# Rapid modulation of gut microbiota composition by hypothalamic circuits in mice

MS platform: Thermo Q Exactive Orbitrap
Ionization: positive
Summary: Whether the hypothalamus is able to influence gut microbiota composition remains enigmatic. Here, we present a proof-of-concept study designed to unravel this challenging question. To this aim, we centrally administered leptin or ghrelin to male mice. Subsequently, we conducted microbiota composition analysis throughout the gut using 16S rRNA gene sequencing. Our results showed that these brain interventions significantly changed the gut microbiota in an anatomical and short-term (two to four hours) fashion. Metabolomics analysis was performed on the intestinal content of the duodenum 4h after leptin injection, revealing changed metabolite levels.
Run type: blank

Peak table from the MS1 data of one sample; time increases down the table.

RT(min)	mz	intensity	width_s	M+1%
30.90	170.117	1.4e4	29	-
30.90	200.972	1.2e4	36	-
30.90	106.039	1.1e4	68	-
30.90	190.926	1.1e4	39	-
30.90	244.190	1.1e4	39	-
30.95	96.057	5.5e4	23	-
30.95	201.073	1.5e4	130	-
30.95	101.035	1.3e4	100	-
30.95	97.067	1.3e4	19	-
30.95	151.087	1.2e4	29	-
30.95	199.001	1.1e4	45	-
30.95	246.923	1.1e4	91	-
30.95	390.259	1.1e4	29	-
30.95	221.074	1.1e4	26	-
30.95	367.803	1.1e4	42	-
30.95	533.325	1.1e4	81	-
30.95	80.045	1.0e4	45	-
30.95	370.761	9.2e3	29	-
30.95	216.983	8.7e3	19	-
31.01	377.782	1.8e4	175	-
31.01	112.018	1.7e4	87	-
31.01	166.097	1.6e4	74	-
31.01	178.881	1.5e4	84	-
31.01	178.991	1.4e4	32	-
31.01	92.002	1.4e4	52	-
31.01	95.024	1.4e4	29	-
31.01	131.064	1.2e4	36	-
31.01	178.949	1.1e4	39	-
31.01	268.139	9.0e3	26	-
31.01	81.035	8.7e3	19	-
31.06	136.022	1.2e4	29	-
31.06	195.913	1.1e4	29	-
31.06	185.946	9.0e3	32	-
31.11	83.075	1.7e4	55	-
31.11	138.055	1.4e4	39	-
31.17	66.034	1.4e5	16	-
31.17	84.044	5.6e4	16	-
31.33	83.040	1.5e5	71	-
31.33	96.057	5.8e4	49	-
31.33	100.087	1.4e4	52	-
31.33	144.102	1.3e4	65	-
31.33	437.235	1.2e4	23	-
31.33	132.055	1.1e4	29	-
31.38	279.093	1.3e4	71	-
31.38	609.388	1.0e4	23	-
31.38	217.934	9.0e3	23	-
31.44	207.085	1.2e4	13	-
31.44	217.839	1.2e4	39	-
31.44	225.196	1.1e4	26	-
31.44	393.297	8.9e3	19	-
31.49	82.053	5.9e4	29	-
31.55	60.045	2.9e5	26	-
31.55	103.955	1.3e5	23	-
31.55	167.922	1.6e4	45	-
31.60	67.042	2.6e5	32	-
31.60	125.082	2.3e4	87	-
31.60	393.208	1.5e4	149	-
31.60	200.996	1.4e4	75	-
31.60	265.818	1.2e4	68	-
31.60	137.987	7.9e3	32	-
31.65	84.044	5.7e4	29	-
31.65	229.956	2.8e4	97	-
31.65	190.126	1.6e4	75	-
31.65	170.118	1.5e4	32	-
31.65	349.183	1.5e4	101	-
31.65	213.949	1.2e4	29	-
31.65	143.118	1.1e4	45	-
31.65	155.093	1.0e4	26	-
31.71	267.978	1.3e4	78	-
31.71	219.836	1.3e4	55	-
31.71	298.186	1.2e4	52	-
31.71	240.005	1.1e4	32	-
31.71	279.093	1.1e4	26	-
31.71	141.077	1.1e4	23	-
31.71	153.139	1.1e4	42	-
31.71	257.099	9.4e3	45	-
31.76	83.039	1.0e5	26	-
31.82	81.065	4.2e4	45	-
31.82	166.061	8.5e3	36	-
31.87	81.042	1.1e5	61	-
31.87	199.001	1.3e4	16	-
31.87	226.074	1.1e4	13	-
31.92	83.080	1.4e5	49	-
31.92	95.064	4.2e4	26	-
31.92	321.166	1.2e4	16	-
31.92	210.133	1.1e4	62	-
31.98	185.989	9.6e3	42	-
32.03	95.085	2.1e4	81	-
32.03	140.107	1.4e4	110	-
32.03	86.071	1.1e4	29	-
32.03	101.034	1.1e4	19	-
32.03	212.964	1.1e4	23	-
32.03	358.785	1.0e4	39	-
32.03	224.791	8.3e3	26	-
32.08	84.044	6.3e4	26	-
32.14	83.080	1.7e5	16	-
32.14	437.235	1.8e4	52	-
32.14	225.015	1.3e4	29	-
32.14	126.128	1.3e4	32	-
32.14	124.039	1.2e4	39	-
32.14	158.093	1.0e4	58	-
32.14	142.086	9.9e3	23	-
32.14	171.113	9.2e3	16	-
32.19	66.034	1.6e5	62	-
32.19	132.090	2.1e4	39	-
32.19	138.103	1.8e4	26	-
32.19	244.190	1.5e4	23	-
32.19	167.082	1.4e4	65	-
32.19	140.093	1.3e4	23	-
32.19	213.160	1.2e4	13	-
32.19	241.027	1.2e4	49	-
32.19	681.482	1.0e4	19	-
32.19	330.209	9.2e3	23	-
32.25	67.042	2.8e5	42	-
32.25	191.962	1.2e4	29	-
32.30	110.522	2.5e4	55	-
32.30	253.907	2.0e4	36	-
32.36	178.159	1.3e4	58	-
32.41	95.024	1.1e4	36	-
32.41	226.074	1.1e4	19	-
32.46	83.041	1.2e5	23	-
32.46	249.844	2.6e4	55	-
32.46	200.972	1.1e4	23	-
32.46	91.042	9.0e3	26	-
32.52	66.034	1.6e5	16	-
32.52	150.102	1.4e4	78	-
32.57	188.978	1.2e4	29	-
32.63	103.955	2.0e5	65	-
32.63	84.044	7.2e4	19	-
32.63	232.978	1.4e4	23	-
32.63	180.102	1.4e4	29	-
